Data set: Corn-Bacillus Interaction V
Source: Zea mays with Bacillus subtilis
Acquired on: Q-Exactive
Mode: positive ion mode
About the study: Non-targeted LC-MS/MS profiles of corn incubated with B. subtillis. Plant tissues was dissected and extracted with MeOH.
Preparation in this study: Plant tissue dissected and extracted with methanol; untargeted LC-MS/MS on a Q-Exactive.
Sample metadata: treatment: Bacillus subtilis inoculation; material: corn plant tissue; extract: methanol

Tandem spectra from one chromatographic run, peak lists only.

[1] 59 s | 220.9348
mz,intensity
178.1227,100
119.0492,88
90.9767,57
163.0391,46
91.0543,28
135.0442,23
163.0774,8
118.0427,5

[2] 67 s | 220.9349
mz,intensity
178.1227,100
119.0492,86
90.9767,63
163.0391,50
91.0542,29
135.0441,28
163.0780,5

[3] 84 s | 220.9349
mz,intensity
178.1227,100
119.0492,87
163.0390,59
90.9767,58
91.0543,27
135.0440,23
163.0755,12
199.9993,5

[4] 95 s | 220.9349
mz,intensity
119.0493,100
178.1227,96
90.9767,59
163.0392,58
135.0443,26
91.0543,26
163.0756,23
118.0425,7
199.9984,5

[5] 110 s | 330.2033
mz,intensity
165.1137,100
124.0871,95
207.1246,93
230.1446,23
308.9041,22
166.0987,9
208.1299,9
148.0888,8
90.9774,8
84.9605,6
261.1411,6
98.9847,5

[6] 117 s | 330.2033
mz,intensity
207.1243,100
124.0870,85
165.1135,76
166.0995,20
208.1304,11
148.0887,10
308.9042,9
84.9605,6
125.0718,5
136.1662,4

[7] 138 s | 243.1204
mz,intensity
243.1203,100
197.0122,56
215.0232,25
105.0342,6
179.0032,6
220.9949,6
84.9603,5
162.0090,5
220.9092,5

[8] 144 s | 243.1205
mz,intensity
243.1203,100
197.0122,49
215.0227,26
105.0342,8
220.9951,5
197.1177,4
220.9078,4
198.0167,4
182.1227,3
84.9606,3
162.0087,2
238.9213,2

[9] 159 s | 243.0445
mz,intensity
197.0120,100
215.0225,31
220.9957,12
179.0032,11
198.0168,6
84.9605,6
162.0093,5

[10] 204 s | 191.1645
mz,intensity
167.9794,100
165.0637,96
128.0194,81
133.0648,64
139.9840,57
105.9631,46
116.9663,42
107.9599,38
105.0712,21
168.9803,15
164.0731,14
129.0220,13
151.9514,13
169.9626,12

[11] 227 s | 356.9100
mz,intensity
90.9767,100
220.9344,62
288.9211,25
185.0317,4

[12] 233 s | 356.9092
mz,intensity
90.9767,100
220.9347,76
288.9228,32
127.1110,4
256.3189,4
200.9249,4

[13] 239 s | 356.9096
mz,intensity
90.9767,100
220.9350,74
288.9221,27
124.0876,4
221.9411,4

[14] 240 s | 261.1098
mz,intensity
90.9767,100
261.1089,28
192.9417,4

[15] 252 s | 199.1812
mz,intensity
128.9507,100
146.9613,65
135.9454,33
158.9615,32
100.0758,27
199.1804,26
131.9742,25
153.9563,25
88.9685,19
125.9611,17
176.9744,15
125.0039,14
158.1561,10
90.9775,10

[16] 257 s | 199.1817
mz,intensity
128.9507,100
146.9614,83
158.9615,40
199.1804,36
135.9457,33
100.0758,31
153.9563,28
131.9745,23
125.9626,17
88.9694,17
125.0028,15
107.9516,13
176.9745,12
149.9871,12

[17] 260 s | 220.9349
mz,intensity
90.9767,100
178.1227,47
119.0491,43
163.0390,30
163.0760,11
135.0456,9
91.0551,8

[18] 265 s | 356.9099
mz,intensity
90.9767,100
220.9346,76
288.9220,37
80.9484,6

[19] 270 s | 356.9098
mz,intensity
90.9767,100
220.9345,90
288.9216,42
80.9485,6
245.9607,5

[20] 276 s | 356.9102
mz,intensity
90.9767,100
220.9348,76
288.9213,25
124.0882,4

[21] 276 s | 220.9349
mz,intensity
90.9767,100
178.1229,52
119.0492,47
163.0391,32
91.0542,13
163.0779,13
135.0457,11

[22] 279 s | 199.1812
mz,intensity
128.9507,100
146.9614,72
199.1805,38
100.0757,36
135.9456,36
158.9615,30
131.9741,30
153.9559,30
88.9694,16
149.9866,15
125.9626,13
176.9741,12
107.9517,11
159.9704,11

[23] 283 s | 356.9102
mz,intensity
90.9768,100
220.9349,71
288.9221,27
80.9487,5

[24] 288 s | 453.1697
mz,intensity
453.1705,100
413.2646,36
281.1044,28
367.1403,7
195.0653,7
128.9544,5
296.9873,5
109.8813,4

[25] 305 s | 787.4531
mz,intensity
184.0734,100
198.9744,91
787.4481,30
86.0973,12
659.6108,10
125.0008,6

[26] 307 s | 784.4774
mz,intensity
184.0735,100
784.4872,54
124.9377,21
186.0810,15
185.0793,14
461.2139,14
86.0974,12
142.9492,5
599.5150,5
167.9815,4
439.2271,4

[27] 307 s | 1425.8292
mz,intensity
666.6404,100
667.6468,56
162.0764,53
261.0367,51
282.2786,39
300.2942,27
264.2719,7
109.0291,6
598.1397,6
656.2744,6
98.9849,5
283.2888,5

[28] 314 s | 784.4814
mz,intensity
184.0734,100
784.4847,46
124.9376,25
185.0768,18
461.2050,11
186.0806,11
86.0965,11
167.9818,8
142.9498,6
81.0706,5

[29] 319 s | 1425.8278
mz,intensity
666.6401,100
261.0367,54
162.0763,51
667.6437,40
282.2787,29
300.2945,22
598.1459,12
144.0664,5
264.2717,5
98.9847,4

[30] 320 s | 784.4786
mz,intensity
184.0734,100
784.4859,41
124.9376,18
185.0769,17
186.0778,14
461.2039,13
86.0966,11
167.9798,8
142.9500,7
124.9998,6
599.5020,5
479.2256,4

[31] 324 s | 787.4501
mz,intensity
184.0734,100
198.9743,69
787.4508,24
659.5994,10
86.0966,10
185.0770,6
95.0856,5
81.0702,4
195.0058,4
125.0001,4

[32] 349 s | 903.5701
mz,intensity
625.2644,100
537.2496,59
626.2677,42
565.2430,39
624.2568,34
903.5687,31
305.9796,28
566.2479,28
519.2415,27
538.2648,24
607.2584,24
104.1070,21
520.2554,14
608.2703,13

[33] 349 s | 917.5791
mz,intensity
551.2652,100
552.2697,62
639.2816,20
553.2744,14
917.5791,9
640.2850,9
479.2439,6
537.2496,5
830.5695,5
607.2546,4

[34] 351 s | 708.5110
mz,intensity
495.2657,100
439.2035,61
551.3281,53
607.3900,52
496.2691,48
663.4510,39
383.1405,36
552.3329,27
608.3949,26
440.2070,26
664.4584,24
327.0776,15
384.1516,12
497.2810,10

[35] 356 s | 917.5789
mz,intensity
551.2651,100
552.2697,64
553.2743,15
639.2816,13
479.2442,7
537.2490,6
640.2842,6
917.5788,5
493.2589,5

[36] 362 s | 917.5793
mz,intensity
551.2654,100
552.2698,62
639.2818,20
553.2748,13
640.2850,10
917.5778,9
479.2440,7
830.5683,5
537.2496,5
607.2537,4

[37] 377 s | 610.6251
mz,intensity
310.3154,100
282.2787,85
565.5695,34
309.3264,29
281.2952,27
327.3429,22
311.3185,22
283.2873,21
299.3102,18
566.5810,16
107.9676,7
355.0752,6
91.0583,5
91.9289,4

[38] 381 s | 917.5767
mz,intensity
551.2653,100
552.2726,68
639.2820,53
640.2966,27
536.2524,15
553.2805,11
537.2579,11
621.2802,11
519.2468,11
917.5865,9
579.2700,9
415.9515,8
261.1454,8
451.2544,8

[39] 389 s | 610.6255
mz,intensity
282.2780,100
310.3148,92
565.5682,41
309.3258,34
281.2955,32
311.3125,25
299.3100,23
327.3420,23
283.2864,22
566.5835,16
355.0760,8
310.2762,7
129.9890,7
299.0655,6

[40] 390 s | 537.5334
mz,intensity
282.2835,100
281.2946,35
299.3046,27
283.2816,21
300.3132,6
282.2493,5
90.9774,4

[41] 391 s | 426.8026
mz,intensity
90.9767,100
184.8918,11

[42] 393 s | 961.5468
mz,intensity
539.2418,100
540.2452,48
893.5571,16
561.2238,15
894.5521,10
619.2415,8
562.2362,7
615.2696,6
541.2515,5

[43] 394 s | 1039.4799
mz,intensity
593.2747,100
533.2551,87
871.5706,60
872.5778,50
534.2563,39
592.2668,32
594.2899,32
873.5939,8
459.2260,6
461.2395,5
1007.4283,5
520.2473,4
623.3148,4
239.0969,4

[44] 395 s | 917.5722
mz,intensity
621.2711,100
622.2737,42
639.2830,35
561.2488,29
623.2551,28
589.2432,24
640.3002,16
562.2629,13
899.5778,9
590.2583,6
545.2650,6
500.2262,5
624.2604,5
900.5840,5

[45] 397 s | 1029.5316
mz,intensity
539.2417,100
540.2449,40
894.5592,16
893.5742,11
615.2647,7
539.1673,5

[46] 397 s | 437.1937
mz,intensity
437.1936,100
89.0608,17
133.0875,13
239.1516,10
162.9995,4
266.0797,3
393.3268,3
238.1079,3
221.8162,3
87.9193,3
221.2744,3

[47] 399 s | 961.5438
mz,intensity
539.2419,100
540.2451,42
561.2233,17
893.5537,13
894.5569,9
619.2298,7
562.2259,7
615.2575,6
541.2493,6

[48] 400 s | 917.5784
mz,intensity
621.2711,100
622.2745,54
561.2495,49
639.2841,40
589.2448,33
623.2538,22
562.2534,20
640.2849,17
590.2474,16
545.2562,14
899.5645,11
500.2292,11
530.2434,11
624.2670,10

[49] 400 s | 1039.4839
mz,intensity
593.2759,100
533.2556,92
871.5745,81
872.5776,56
592.2680,38
594.2806,37
534.2592,33
459.2270,11
873.5905,9
460.2293,5

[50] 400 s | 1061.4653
mz,intensity
539.2420,100
540.2448,39
893.5570,11
894.5574,7
615.2696,6

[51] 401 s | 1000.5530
mz,intensity
539.2417,100
540.2453,38
893.5472,13
561.2333,8
894.5776,7
615.2681,7

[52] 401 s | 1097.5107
mz,intensity
539.2424,100
540.2437,39
893.5718,14
894.5722,12
562.2357,10
561.2316,9
915.5577,4
615.2610,4

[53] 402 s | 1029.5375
mz,intensity
539.2418,100
540.2455,36
893.5590,13
894.5746,6
615.2701,6

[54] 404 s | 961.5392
mz,intensity
539.2420,100
540.2449,40
561.2232,16
893.5564,12
894.5567,11
615.2571,6
562.2266,6
541.2480,5
619.2289,4

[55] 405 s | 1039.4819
mz,intensity
593.2759,100
533.2552,93
871.5730,73
872.5767,58
534.2596,39
594.2803,38
592.2685,32
873.5976,13
459.2227,5
535.2633,4

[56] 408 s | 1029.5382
mz,intensity
539.2419,100
540.2447,40
893.5588,14
894.5568,9
615.2693,7
541.2587,5

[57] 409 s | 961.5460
mz,intensity
539.2419,100
540.2447,40
561.2239,18
893.5549,14
894.5569,10
615.2579,6
562.2270,5
619.2299,5
541.2476,5

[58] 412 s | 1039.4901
mz,intensity
593.2763,100
533.2550,96
871.5748,68
872.5757,56
594.2782,35
592.2675,33
534.2576,31
460.2319,10
459.2256,5
873.5846,5

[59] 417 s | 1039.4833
mz,intensity
593.2764,100
533.2554,95
871.5728,86
872.5776,67
534.2589,41
592.2687,37
594.2811,37
459.2276,13
873.5930,10
595.2870,4

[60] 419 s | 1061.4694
mz,intensity
539.2417,100
540.2439,38
893.5562,13
894.5706,8
615.2662,6

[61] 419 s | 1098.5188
mz,intensity
539.2408,100
540.2453,69
894.5740,19
541.2581,15
893.5732,14
561.2293,8
895.5747,4
580.0361,4
916.5495,4
615.2625,4
158.9658,4

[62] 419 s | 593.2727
mz,intensity
310.3092,100
593.2762,90
309.3265,31
533.2558,26
311.3130,25
327.3427,17
534.2693,5
90.9773,5
243.7751,4

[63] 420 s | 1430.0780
mz,intensity
539.2420,100
559.5176,60
540.2452,32
893.5553,21
560.5202,19
894.5618,12
615.2590,6
